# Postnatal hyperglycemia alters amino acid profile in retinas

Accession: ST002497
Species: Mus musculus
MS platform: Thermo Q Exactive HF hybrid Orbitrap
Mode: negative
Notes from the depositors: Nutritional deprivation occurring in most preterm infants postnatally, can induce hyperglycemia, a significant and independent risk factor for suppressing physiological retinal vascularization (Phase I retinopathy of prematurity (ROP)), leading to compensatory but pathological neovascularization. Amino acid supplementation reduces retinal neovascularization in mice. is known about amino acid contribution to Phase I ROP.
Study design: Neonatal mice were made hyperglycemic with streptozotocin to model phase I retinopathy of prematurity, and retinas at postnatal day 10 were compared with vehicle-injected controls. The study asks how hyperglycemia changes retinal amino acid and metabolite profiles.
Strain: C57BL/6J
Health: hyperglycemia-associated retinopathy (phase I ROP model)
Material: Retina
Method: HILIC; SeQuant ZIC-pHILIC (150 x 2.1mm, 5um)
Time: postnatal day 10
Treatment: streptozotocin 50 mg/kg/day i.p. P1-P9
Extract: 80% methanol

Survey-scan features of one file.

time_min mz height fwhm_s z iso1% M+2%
11.79 196.0216 4.5e4 14 - - -
11.79 548.1907 3.3e4 8 - - -
11.79 135.0300 2.8e4 20 - - -
11.79 137.0231 2.1e4 9 - - -
11.81 131.0337 1.4e5 14 - - -
11.81 168.0422 1.2e5 14 - - -
11.81 107.0350 9.7e4 9 - - -
11.81 243.0744 6.3e4 14 - - -
11.81 365.1241 6.3e4 9 - - -
11.81 92.0241 4.0e4 14 - - -
11.81 94.9960 3.4e4 53 - - -
11.81 285.1216 2.2e4 6 - - -
11.84 343.1269 5.9e4 14 - - -
11.84 243.9910 5.6e4 15 - - -
11.84 102.0365 5.2e4 19 - - -
11.84 181.0129 5.2e4 20 - - -
11.84 96.9514 4.3e4 14 - - -
11.84 283.1042 3.8e4 14 - - -
11.84 462.1489 2.8e4 9 - - -
11.84 96.9835 2.5e4 19 - - -
11.86 343.0905 5.6e4 14 - - -
11.86 301.0646 5.1e4 7 - - -
11.86 142.0497 4.4e4 19 - - -
11.86 257.0902 4.3e4 14 - - -
11.86 306.0487 3.8e4 21 - - -
11.86 366.0673 3.3e4 23 - - -
11.86 113.9876 1.8e4 38 - - -
11.89 161.0555 8.1e4 17 - - -
11.91 354.0719 5.1e4 11 - - -
11.91 88.0540 3.4e4 18 - - -
11.91 88.0244 3.2e4 14 - - -
11.91 318.0590 2.3e4 12 - - -
11.91 187.9865 2.2e4 14 - - -
11.94 346.0545 1.4e5 14 1 11 -
11.94 106.0397 1.3e5 6 - - -
11.94 247.0386 1.2e5 17 - - -
11.94 448.1332 4.8e4 11 - - -
11.94 279.0261 3.5e4 15 - - -
11.94 358.1365 3.5e4 9 - - -
11.94 257.0442 3.2e4 15 - - -
11.94 272.0535 2.9e4 14 - - -
11.94 299.0660 2.6e4 7 - - -
11.94 487.1098 2.5e4 6 - - -
11.94 350.1135 2.4e4 7 - - -
11.94 182.0424 2.3e4 14 - - -
11.94 119.0159 1.9e4 12 - - -
11.96 133.0260 1.6e5 15 - - -
11.96 265.0672 1.6e5 12 - - -
11.96 290.0335 8.0e4 18 - - -
11.96 264.1083 7.8e4 15 1 15 -
11.96 92.0462 6.0e4 18 - - -
11.96 397.1135 5.4e4 10 - - -
11.96 74.0118 4.8e4 15 - - -
11.96 170.9642 4.8e4 9 - - -
11.96 267.0715 4.3e4 14 - - -
11.96 308.0617 3.9e4 10 - - -
11.96 216.0117 3.8e4 14 - - -
11.96 278.0511 3.3e4 14 - - -
11.96 223.0451 2.9e4 27 - - -
11.96 440.1545 2.9e4 9 - - -
11.96 294.0823 2.3e4 9 - - -
11.99 162.0218 1.8e5 15 - - -
11.99 206.0119 1.6e5 12 - - -
11.99 324.0567 1.2e5 13 1 19 -
11.99 308.0982 1.2e5 14 1 18 -
11.99 296.0205 7.2e4 10 - - -
11.99 136.0359 4.7e4 14 - - -
11.99 369.0675 4.4e4 10 - - -
11.99 326.0253 4.2e4 10 - - -
11.99 213.9902 3.4e4 18 - - -
11.99 103.0136 2.7e4 170 - - -
11.99 321.1299 2.6e4 14 - - -
11.99 186.0397 2.5e4 11 - - -
11.99 478.0894 2.2e4 8 - - -
11.99 210.0190 2.1e4 7 - - -
11.99 220.9620 1.8e4 9 - - -
12.01 386.0619 1.3e5 11 - - -
12.01 362.0490 1.1e5 10 - - -
12.01 347.0855 7.7e4 10 - - -
12.01 194.0118 7.4e4 13 - - -
12.01 174.0160 6.6e4 21 - - -
12.01 323.0548 6.5e4 13 - - -
12.01 504.0771 6.2e4 11 - - -
12.01 261.0722 5.5e4 10 - - -
12.01 254.0334 4.9e4 10 - - -
12.01 254.0146 4.6e4 13 - - -
12.01 202.0346 4.4e4 10 - - -
12.01 309.0539 4.2e4 9 - - -
12.01 192.9872 3.3e4 10 - - -
12.01 77.0272 3.1e4 16 - - -
12.01 208.0170 3.0e4 23 - - -
12.01 339.0626 3.0e4 11 - - -
12.01 474.1460 2.7e4 11 - - -
12.01 165.0254 2.0e4 12 - - -
12.01 210.0326 1.9e4 11 - - -
12.04 248.9830 1.3e5 11 - - -
12.04 401.0251 6.3e4 10 - - -
12.04 116.0453 4.4e4 13 - - -
12.04 212.5064 3.3e4 14 - - -
12.04 140.0106 2.8e4 16 - - -
12.04 305.9950 2.5e4 10 - - -
12.04 345.0225 2.0e4 9 - - -
12.04 89.0382 1.9e4 35 - - -
12.06 363.0331 1.4e5 13 1 15 -
12.06 372.1143 1.3e5 13 1 15 -
12.06 489.1393 4.1e4 11 - - -
12.06 444.0672 4.0e4 10 - - -
12.06 429.1037 4.0e4 8 - - -
12.06 411.0903 3.1e4 10 - - -
12.06 223.0385 3.0e4 12 - - -
12.06 212.9616 2.5e4 8 - - -
12.06 354.0261 2.3e4 11 - - -
12.06 290.9672 2.2e4 12 - - -
12.06 306.9888 2.2e4 13 - - -
12.06 302.0724 2.0e4 9 - - -
12.09 495.0419 8.2e4 10 - - -
12.09 146.0269 8.1e4 16 - - -
12.09 182.0117 6.9e4 15 - - -
12.09 249.9840 5.6e4 10 - - -
12.09 119.0337 3.9e4 47 - - -
12.09 304.0780 3.4e4 16 - - -
12.09 94.9630 3.0e4 26 - - -
12.09 68.0493 2.9e4 16 - - -
12.09 366.0382 2.8e4 10 - - -
12.09 336.0392 2.7e4 14 - - -
12.09 217.0820 2.4e4 10 - - -
12.09 448.0037 2.1e4 12 - - -
12.09 188.0165 1.8e4 8 - - -
12.11 108.0411 1.6e5 13 - - -
12.11 382.0447 9.6e4 18 - - -
12.11 446.1176 7.0e4 7 - - -
12.11 239.0765 6.9e4 16 - - -
12.11 456.0660 6.9e4 7 - - -
12.11 236.0297 6.5e4 11 - - -
12.11 211.0004 5.8e4 18 - - -
12.11 489.1603 5.8e4 11 - - -
12.11 366.0495 4.6e4 14 - - -
12.11 538.0843 4.2e4 7 - - -
12.11 177.0392 3.5e4 18 - - -
12.11 260.0227 3.4e4 18 - - -
12.11 325.0321 3.2e4 16 - - -
12.11 144.0267 3.0e4 16 - - -
12.11 385.0499 3.0e4 14 - - -
12.11 86.0235 2.7e4 42 - - -
12.11 420.0367 2.5e4 9 - - -
12.11 504.1234 2.5e4 8 - - -
12.11 215.0447 2.2e4 16 - - -
12.11 553.0477 2.2e4 8 - - -
12.11 445.0514 2.0e4 8 - - -
12.11 323.0912 1.8e4 14 - - -
12.13 381.0430 1.7e5 13 - - -
12.13 192.0128 9.0e4 18 - - -
12.13 162.0396 8.9e4 18 - - -
12.13 430.1016 6.1e4 10 1 40 -
12.13 122.0235 3.6e4 24 - - -
12.16 149.0327 3.6e4 11 - - -
12.16 425.0839 2.2e4 11 - - -
12.19 259.0219 1.0e5 14 - - -
12.19 166.0134 9.0e4 18 - - -
12.19 399.1186 7.3e4 16 1 14 -
12.19 111.0187 5.4e4 24 - - -
12.19 401.0055 4.2e4 15 - - -
12.19 144.0290 1.9e4 14 - - -
12.19 448.0429 1.9e4 11 - - -
12.21 192.0169 1.2e5 11 - - -
12.21 303.0347 1.1e5 14 2 26 -
12.21 429.0577 8.5e4 14 1 13 -
12.21 296.0858 7.8e4 14 1 12 -
12.21 515.0554 7.0e4 13 1 23 -
12.21 514.0535 6.7e4 10 - - -
12.21 598.1400 4.7e4 10 - - -
12.21 307.1142 4.7e4 18 - - -
12.21 533.0659 4.2e4 15 - - -
12.21 256.0933 4.1e4 13 - - -
12.21 243.0979 4.1e4 14 - - -
12.21 260.0578 2.8e4 13 - - -
12.21 534.0636 2.7e4 10 - - -
12.21 136.5474 2.6e4 14 - - -
12.21 548.1498 2.5e4 13 - - -
12.21 247.0484 2.4e4 16 - - -
12.21 345.0101 2.3e4 16 - - -
12.21 647.0649 2.3e4 11 - - -
12.21 209.9722 2.1e4 12 - - -
12.21 597.0742 2.0e4 10 - - -
12.21 549.2157 2.0e4 8 - - -
12.21 549.1002 1.9e4 13 - - -
12.21 471.0655 1.9e4 9 - - -
12.23 185.0557 9.1e4 13 - - -
12.23 232.0097 8.6e4 16 - - -
12.23 485.1399 8.3e4 9 - - -
12.23 428.0259 6.4e4 18 - - -
12.23 191.9962 5.5e4 14 - - -
12.23 421.0638 5.1e4 9 - - -
12.23 130.0861 5.0e4 276 - - -
12.23 250.0926 4.7e4 13 - - -
12.23 120.9796 3.4e4 14 - - -
12.23 211.0247 3.0e4 11 - - -
12.23 274.1851 2.7e4 11 - - -
12.23 288.0054 1.8e4 9 - - -
12.25 147.0604 8.7e4 14 - - -
